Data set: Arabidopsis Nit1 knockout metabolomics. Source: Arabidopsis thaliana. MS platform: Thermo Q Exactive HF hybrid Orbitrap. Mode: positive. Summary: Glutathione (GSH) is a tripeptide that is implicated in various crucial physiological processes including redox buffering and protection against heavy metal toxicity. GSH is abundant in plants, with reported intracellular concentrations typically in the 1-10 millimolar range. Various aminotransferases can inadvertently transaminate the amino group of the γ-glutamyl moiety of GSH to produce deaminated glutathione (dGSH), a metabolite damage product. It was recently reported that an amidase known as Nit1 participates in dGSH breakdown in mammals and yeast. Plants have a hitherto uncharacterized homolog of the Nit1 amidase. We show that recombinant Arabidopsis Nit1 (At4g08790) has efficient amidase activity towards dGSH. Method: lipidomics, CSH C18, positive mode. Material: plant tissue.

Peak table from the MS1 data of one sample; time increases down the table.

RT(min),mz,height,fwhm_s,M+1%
6.39,619.5299,4.3e5,4,32
6.40,371.2411,3.6e5,4,-
6.42,794.5687,1.9e6,3,49
6.42,852.6549,1.8e6,3,51
6.42,830.6729,1.2e6,3,45
6.42,798.6024,6.3e5,4,49
6.42,816.5506,5.5e5,3,57
6.42,769.4876,5.3e5,4,52
6.42,194.1215,3.3e5,7,-
6.42,442.4049,3.9e6,4,35
6.42,840.6495,1.3e6,4,52
6.42,866.6654,9.3e5,3,58
6.42,892.6086,7.7e5,2,41
6.42,663.4545,4.2e5,5,-
6.44,870.6232,2.6e6,4,51
6.44,545.5091,2.5e6,4,44
6.44,891.5653,2.1e6,4,34
6.44,191.0706,6.9e5,5,-
6.44,679.6190,3.9e5,5,-
6.45,214.0742,5.9e5,21,-
6.46,652.6724,9.4e5,3,46
6.46,994.6653,4.4e5,4,94
6.46,554.4486,4.1e5,3,49
6.47,223.3818,1.3e6,4,36
6.47,223.6324,9.4e5,4,-
6.47,875.5695,9.3e5,4,57
6.47,662.5724,9.2e5,4,41
6.47,223.3888,7.9e5,4,33
6.47,980.6487,7.5e5,5,95
6.47,1000.7364,6.6e5,4,84
6.47,223.6394,5.6e5,4,-
6.47,552.5146,5.0e5,3,43
6.47,666.6888,4.3e5,4,27
6.47,908.5281,3.7e5,3,72
6.47,214.0709,3.2e5,7,-
6.48,410.7786,6.6e5,12,-
6.48,279.1526,5.7e5,6,-
6.48,214.0316,3.5e5,27,-
6.48,974.7236,3.2e5,5,56
6.48,214.1456,3.8e5,6,-
6.50,983.5130,4.5e5,3,52
6.50,619.5300,3.9e5,4,58
6.50,820.5501,3.8e5,6,50
6.53,568.4284,4.1e6,4,-
6.53,664.5893,6.5e5,3,48
6.53,548.5049,3.2e5,3,24
6.53,854.6647,6.2e5,3,51
6.53,781.5818,5.4e5,3,50
6.53,657.4864,4.2e5,3,39
6.54,667.5281,4.8e5,3,35
6.55,696.5937,6.6e5,3,50
6.55,782.6458,5.0e5,4,65
6.55,317.1154,3.2e5,11,-
6.56,787.6019,3.5e5,4,-
6.56,867.5435,4.6e5,4,71
6.57,679.4324,1.1e6,4,49
6.58,414.2702,4.0e5,10,-
6.58,214.1483,3.3e5,12,-
6.59,570.4394,3.7e6,7,25
6.59,654.6042,1.8e6,7,-
6.59,846.5999,1.4e6,3,60
6.59,676.5863,1.3e6,7,-
6.59,1029.7014,8.5e5,2,70
6.59,868.5832,6.2e5,3,35
6.59,704.6090,5.1e5,7,-
6.59,551.4256,5.1e5,9,-
6.59,769.4878,5.0e5,11,54
6.59,591.4179,4.2e5,6,18
6.59,1024.7471,3.6e5,3,57
6.60,214.1021,1.4e6,39,-
6.60,214.0743,7.4e5,4,-
6.60,214.0333,3.8e5,20,-
6.60,411.2804,3.2e5,4,72
6.61,848.6599,2.9e6,4,50
6.61,826.6778,2.1e6,4,49
6.61,363.2687,2.0e6,4,25
6.61,807.5957,9.8e5,4,43
6.61,655.6079,8.1e5,7,-
6.61,429.3159,3.5e5,4,21
6.62,562.5356,1.6e6,3,47
6.62,820.5852,1.5e6,4,48
6.62,585.5015,1.2e6,4,41
6.62,327.3051,8.4e5,4,25
6.62,822.6441,7.5e5,3,47
6.62,800.6593,6.4e5,6,62
6.62,842.5656,5.8e5,4,49
6.62,677.5899,5.3e5,7,-
6.62,285.2582,4.7e5,4,30
6.63,580.5464,7.8e5,3,47
6.63,940.7252,5.7e5,3,61
6.63,608.5786,5.3e5,4,44
6.63,212.0747,3.9e5,63,-
6.65,131.1626,1.7e6,13,-
6.65,629.5128,6.4e5,4,55
6.66,413.2668,1.4e6,11,-
6.66,478.3899,9.9e5,28,-
6.66,578.6610,3.8e5,3,41
6.66,624.5573,8.7e5,4,50
6.66,788.6095,8.1e5,4,-
6.66,209.0811,7.8e5,12,17
6.66,191.0707,6.7e5,5,-
6.66,663.4549,3.8e5,10,-
6.66,226.9516,3.7e5,6,-
6.66,230.1405,3.3e5,15,-
6.66,216.9231,3.2e5,5,-
6.67,805.5903,1.5e6,4,52
6.67,132.1385,4.3e5,55,-
6.67,748.6152,3.4e5,4,-
6.68,475.4311,5.7e5,3,-
6.68,847.5750,4.5e5,2,68
6.68,271.2425,3.8e5,3,-
6.69,812.6941,3.3e6,4,61
6.69,767.6319,2.6e6,4,63
6.69,191.1069,2.0e6,4,13
6.69,766.6535,1.9e6,4,-
6.69,811.6730,1.0e6,4,-
6.69,407.3679,8.2e5,4,25
6.69,599.4831,7.3e5,4,36
6.69,339.3052,6.7e5,6,22
6.69,667.5456,5.8e5,4,46
6.69,205.1227,5.6e5,4,-
6.69,489.3737,5.2e5,4,37
6.69,557.4364,5.1e5,3,35
6.69,531.4210,4.8e5,4,50
6.69,151.0756,4.5e5,4,-
6.69,463.3578,4.0e5,4,-
6.69,421.3107,3.5e5,3,-
6.70,480.5146,3.3e6,4,39
6.70,1022.7434,4.1e5,3,52
6.71,892.6860,3.9e6,4,52
6.71,708.6513,8.4e5,5,44
6.71,693.5647,5.3e5,3,36
6.71,579.5829,4.1e5,3,44
6.71,479.3933,3.8e5,9,-
6.71,817.6521,3.8e5,4,-
6.71,834.6005,3.4e5,2,55
6.71,1029.7032,3.3e5,4,72
6.72,131.1627,1.4e6,2,-
6.72,813.6215,9.5e5,4,-
6.72,188.0551,6.7e5,60,-
6.72,692.5986,3.9e5,3,56
6.72,129.1024,4.5e5,16,-
6.73,576.5363,3.7e6,3,37
6.73,419.3524,2.0e6,3,32
6.73,131.1626,1.9e6,7,-
6.73,531.4779,1.5e6,3,33
6.73,137.1234,7.1e5,3,-
6.73,137.1268,4.4e5,3,-
6.73,149.0600,3.7e5,3,-
6.74,236.1679,1.9e6,59,-
6.74,812.6188,1.8e6,4,-
6.74,872.7092,8.9e5,6,27
6.74,165.1277,8.3e5,4,-
6.74,816.6487,7.7e5,4,-
6.74,553.4611,5.9e5,3,36
6.74,575.5161,4.6e5,3,-
6.74,424.7941,3.8e5,3,56
6.74,814.6262,3.5e5,4,-
6.74,492.4415,3.4e5,3,30
6.74,211.1683,3.7e5,3,-
6.74,882.6438,3.2e5,6,-
6.77,163.1331,1.7e6,14,-
6.77,959.6631,3.7e5,7,80
6.77,410.7786,3.7e5,3,-
6.77,217.3859,3.4e5,4,-
6.77,891.5407,2.5e6,4,63
6.77,591.4969,1.7e6,4,42
6.77,586.5415,1.5e6,3,35
6.77,551.5041,9.4e5,3,32
6.77,924.6295,4.9e5,6,48
6.77,934.6571,4.5e5,7,54
6.77,214.0709,3.4e5,8,-
6.79,436.3426,6.6e5,42,-
6.80,491.4466,2.3e6,4,35
6.80,551.4258,4.8e5,5,-
6.81,579.5832,6.1e5,4,54
6.82,513.4287,6.5e5,3,22
6.82,380.2800,3.6e5,43,-
6.84,693.5654,2.2e6,4,46
6.84,758.2230,1.7e6,3,73
6.84,552.4332,1.5e6,5,-
6.84,688.6104,8.8e5,4,38
6.84,640.5887,8.8e5,4,40
6.84,633.4866,7.7e5,3,41
6.84,869.6818,6.7e5,9,-
6.84,313.2741,6.5e5,4,-
6.84,339.2899,5.2e5,6,30
6.84,412.2881,4.0e5,3,35
6.85,577.5194,6.3e5,4,52
6.85,550.6294,6.1e5,4,45
6.86,784.6609,4.9e5,4,61
6.86,749.6242,3.6e5,4,-
6.86,393.2913,3.2e5,18,-
6.87,872.6374,2.8e6,6,53
6.87,842.6648,1.2e6,4,60
6.87,894.6199,1.2e6,5,57
6.87,916.6027,4.7e5,7,48
6.87,976.7381,4.1e5,5,-
6.87,789.6164,3.9e5,4,58
6.87,191.1070,3.8e5,5,-
6.87,1023.7098,3.6e5,3,77
6.87,999.7171,3.3e5,3,-
6.88,424.7942,6.3e5,6,-
6.88,131.1626,1.9e6,11,-
6.88,411.7863,6.1e5,13,-
6.88,130.1614,3.4e5,31,-
6.89,1002.7546,3.2e5,4,-
6.90,664.6250,2.3e6,4,46
6.90,686.6072,1.6e6,4,39
6.90,638.6089,1.2e6,4,46
6.90,660.5913,8.8e5,3,45
6.90,848.5815,3.8e5,4,38
6.91,242.1210,7.4e5,62,-
6.91,279.1528,5.8e5,7,-
6.91,366.2644,1.6e6,60,24
6.91,425.2961,3.4e5,8,41
6.94,324.2174,2.7e6,45,23
6.94,413.2668,2.0e6,15,-
6.94,857.6280,1.9e6,4,60
6.94,852.6733,1.4e6,4,53
6.94,850.6759,1.0e6,3,64
6.94,281.1654,8.4e5,62,-
6.94,682.6358,7.1e5,3,58
6.94,704.6173,5.4e5,3,72
6.94,323.1971,4.0e5,26,-
6.94,805.6113,3.9e5,3,63
6.94,812.6183,3.3e5,3,54
6.94,279.1775,3.2e5,48,-
6.94,828.6940,1.1e6,3,50
6.94,891.5405,6.0e5,4,63
6.94,144.1750,4.9e5,29,-
6.94,910.5555,4.6e5,4,41
6.94,129.1024,4.2e5,10,-
6.94,216.9231,3.6e5,13,-
6.95,889.5758,5.2e5,4,14
6.96,226.9516,5.1e5,12,-
6.97,887.5696,2.4e6,4,63
6.97,909.5536,7.9e5,4,-
6.97,923.5309,5.1e5,4,50
6.98,901.5489,1.5e6,5,62
6.98,209.0811,7.1e5,8,17
6.98,666.6047,4.9e5,4,-
6.98,822.5655,3.3e5,10,-
6.98,341.3059,3.3e5,4,-
6.99,659.5024,5.7e5,4,46
7.01,156.1134,9.8e5,62,-
7.01,648.5370,5.1e5,4,52
7.01,669.5439,4.9e5,4,43
7.01,1000.6331,3.8e5,4,67
7.02,664.5887,4.8e5,4,-
7.02,665.5904,3.4e5,4,-
7.02,214.0742,6.3e5,11,-
7.02,214.1091,3.5e5,12,-
7.02,214.1474,3.3e5,13,-
7.03,848.6159,3.3e6,4,48
7.03,870.6000,1.0e6,3,-
7.04,906.7023,7.5e5,3,51
7.04,187.0618,1.1e6,46,-
7.04,214.9524,3.2e5,2,-
7.04,213.2323,3.2e5,4,-
7.05,822.6002,3.4e6,4,47
7.05,494.5305,1.2e6,3,29
7.05,1057.7334,3.8e5,3,64
7.06,214.1021,1.3e6,12,-
7.07,279.1528,5.9e5,6,-
7.07,880.6862,2.1e6,4,52
7.07,858.7047,1.1e6,4,41
7.07,844.5820,1.0e6,5,54
7.07,868.6808,8.8e5,4,52
7.07,806.5346,3.4e5,5,44
7.07,1049.7117,3.2e5,4,-
7.09,206.0896,1.1e6,63,-
7.09,160.0231,5.6e5,14,-
7.09,130.1614,3.8e5,10,-
7.09,279.1415,3.2e5,53,-
7.09,141.0006,4.1e6,6,7
7.09,279.1456,3.8e5,39,-
7.11,784.6613,2.6e6,4,58
7.11,789.6163,1.9e6,4,46
7.11,1024.7601,1.1e6,4,69
7.11,798.6412,9.4e5,6,-
7.11,1029.7145,5.8e5,4,58
7.11,317.1153,4.3e5,28,-
7.12,575.5045,3.9e5,4,32
7.13,214.1021,1.3e6,6,-
7.13,746.6100,8.2e5,4,-
7.13,749.6230,7.0e5,4,55
7.13,803.5974,6.7e5,5,62
7.13,799.6449,5.7e5,6,-
7.14,615.5811,1.4e6,3,48
7.14,681.7081,5.7e5,3,15
7.14,694.7199,4.3e5,3,-
7.14,411.7864,3.9e5,4,60
7.14,214.0315,3.2e5,7,-
7.15,129.1024,4.0e5,10,-
7.15,414.2702,5.6e5,10,10
7.15,216.9232,4.8e5,7,-
7.15,638.6580,4.2e5,3,50
7.16,680.7041,1.2e6,3,-
7.16,226.9516,5.7e5,8,-
7.18,214.1456,4.1e5,9,-
7.19,845.6279,1.8e6,4,57
7.20,470.4365,1.3e6,4,32
7.20,688.6228,6.2e5,3,44
7.20,214.1090,3.2e5,6,-
7.20,448.8407,3.9e5,2,65
7.21,840.6728,2.9e6,3,61
7.21,787.6009,2.5e6,3,61
7.21,666.6401,1.8e6,3,44
7.21,704.6170,1.0e6,3,50
7.21,640.6234,6.4e5,3,61
7.21,678.6410,5.3e5,2,28
7.21,766.6207,5.2e5,2,-
7.21,829.6957,3.2e5,2,-
7.22,747.6083,3.8e6,3,67
7.22,852.6484,1.3e6,2,60
7.22,708.6509,1.1e6,3,50
7.22,551.4256,8.9e5,3,43
7.22,425.8017,6.5e5,3,-
7.22,896.5617,5.4e5,7,-
7.22,951.5146,4.0e5,2,-
7.22,684.6426,6.6e5,3,-
7.23,848.6139,4.4e5,5,-
7.24,872.0632,6.0e5,6,-
7.25,864.5219,1.1e6,3,-
7.25,878.7152,1.0e6,3,65
7.25,865.5122,5.6e5,3,-
7.25,218.0150,4.7e5,4,-
7.25,872.4478,1.1e6,5,-
7.25,218.6480,8.6e5,2,-
7.26,871.1105,1.1e6,5,160
7.26,304.2131,1.0e6,4,-
7.26,903.8556,7.3e5,3,-
7.26,218.6423,3.4e5,6,-
7.28,856.5500,1.6e6,5,45
7.28,903.8791,1.4e6,3,-
7.28,870.5651,1.3e6,6,-
7.28,812.5587,1.0e6,6,65
7.28,872.1093,7.6e5,5,-
7.28,214.1019,1.3e6,4,-
7.28,279.1502,4.2e5,3,-
7.30,828.6913,1.6e6,4,51
7.30,978.7533,8.8e5,3,-
7.30,425.8018,8.2e5,2,37
7.30,850.5997,5.1e5,2,-
7.30,683.6398,2.7e6,3,-
7.30,909.5270,1.2e6,5,-
7.30,593.2764,8.9e5,3,29
7.30,704.6168,6.3e5,4,39
7.32,214.0743,5.8e5,9,-
7.32,214.1482,4.6e5,7,-
7.33,840.6471,9.1e5,4,51
7.33,317.1153,4.2e5,7,-
7.34,413.2667,1.6e6,6,30
7.34,216.9232,3.5e5,3,-
7.35,898.7358,1.7e6,5,58
7.35,302.1449,1.5e6,7,6
7.35,920.7174,9.8e5,3,53
7.35,191.0707,6.0e5,4,-
7.35,226.9517,4.8e5,3,-
7.35,828.6728,3.6e5,2,21
7.36,787.6013,2.9e6,5,63
7.36,721.5970,1.2e6,3,38
7.37,747.6090,4.0e6,5,53
7.37,814.6334,1.1e6,4,39
7.37,595.6511,9.2e5,4,37
7.37,901.5477,8.8e5,4,79
7.37,530.5284,5.5e5,3,44
7.37,810.6773,4.7e5,4,58
7.37,716.6407,4.3e5,4,47
7.37,214.0330,3.8e5,20,-
7.38,952.6605,4.3e5,3,50
7.38,553.6049,3.6e5,3,-
7.38,395.3679,3.2e5,5,-
7.38,214.0804,1.4e6,8,-
7.38,214.1016,1.2e6,9,-
7.38,214.1056,5.0e5,6,-
7.38,380.2800,3.3e5,10,-
7.40,859.6443,3.0e6,4,61
7.40,765.6172,5.4e5,3,55
7.40,409.3836,5.2e5,4,-
7.40,819.6279,3.3e5,2,-
7.41,710.6668,3.6e6,5,46
7.43,875.7292,8.6e5,5,-
7.43,208.0569,4.2e5,3,-
7.43,520.4809,4.2e5,2,-
7.43,218.1404,4.1e6,3,-
7.43,397.3834,2.7e6,4,41
7.43,218.1471,2.6e6,3,-
7.43,814.6723,2.3e6,3,62
7.43,341.3054,1.7e6,2,16
7.43,313.2741,1.6e6,3,-
7.43,613.5720,1.5e6,4,-
7.43,808.5481,1.4e6,3,54
7.43,642.6049,1.1e6,2,17
7.43,909.5280,9.8e5,3,59
7.43,840.9717,9.0e5,2,-
7.43,191.0705,8.1e5,2,-
7.43,593.2769,8.0e5,3,-
7.43,233.1125,7.4e5,6,-
